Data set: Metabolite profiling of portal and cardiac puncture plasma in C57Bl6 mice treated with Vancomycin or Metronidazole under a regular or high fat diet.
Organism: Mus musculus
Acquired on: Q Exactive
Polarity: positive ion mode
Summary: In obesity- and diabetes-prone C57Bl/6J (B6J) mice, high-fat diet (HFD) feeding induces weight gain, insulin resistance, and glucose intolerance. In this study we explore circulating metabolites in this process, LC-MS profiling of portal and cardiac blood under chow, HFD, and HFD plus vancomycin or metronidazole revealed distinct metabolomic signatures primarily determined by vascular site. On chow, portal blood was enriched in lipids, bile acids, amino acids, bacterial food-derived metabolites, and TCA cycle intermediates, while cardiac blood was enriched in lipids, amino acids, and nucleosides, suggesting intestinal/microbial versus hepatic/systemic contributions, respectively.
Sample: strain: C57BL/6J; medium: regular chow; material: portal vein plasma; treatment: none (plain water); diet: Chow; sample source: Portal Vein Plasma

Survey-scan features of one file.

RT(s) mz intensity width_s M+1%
402 429.315 3.5e6 3 21
403 84.282 3.2e6 1 -
403 772.578 4.7e6 4 57
404 756.546 9.9e6 5 46
404 84.395 5.3e6 1 -
404 84.283 1.3e7 5 -
404 84.282 9.8e6 3 -
404 84.394 5.8e6 5 -
405 758.562 3.4e8 5 46
405 761.580 3.7e7 5 -
405 84.283 1.2e7 1 -
406 760.574 1.1e8 5 -
406 84.393 4.3e6 2 -
406 762.585 9.5e6 6 -
406 84.395 5.0e6 1 -
406 744.547 3.5e6 3 45
407 732.548 1.2e7 3 43
407 730.532 3.4e6 3 46
408 734.563 2.6e7 3 43
408 166.085 4.2e6 1 -
408 79.021 7.7e6 4 -
409 158.091 3.0e6 3 6
409 79.021 7.2e6 1 -
410 167.088 4.7e6 1 -
410 166.085 7.4e7 2 -
410 79.021 8.8e6 2 -
411 166.085 7.5e7 1 10
411 120.080 1.6e7 4 9
412 174.135 3.9e7 3 9
412 128.130 5.6e6 2 8
412 173.129 4.0e6 2 -
412 74.096 1.1e7 1 -
413 79.021 8.0e6 2 -
413 74.096 1.3e7 2 -
414 79.021 7.3e6 1 -
415 74.096 1.5e7 2 -
416 74.096 1.4e7 1 -
417 74.096 1.4e7 2 -
418 72.080 3.3e6 1 7
418 79.021 8.0e6 6 -
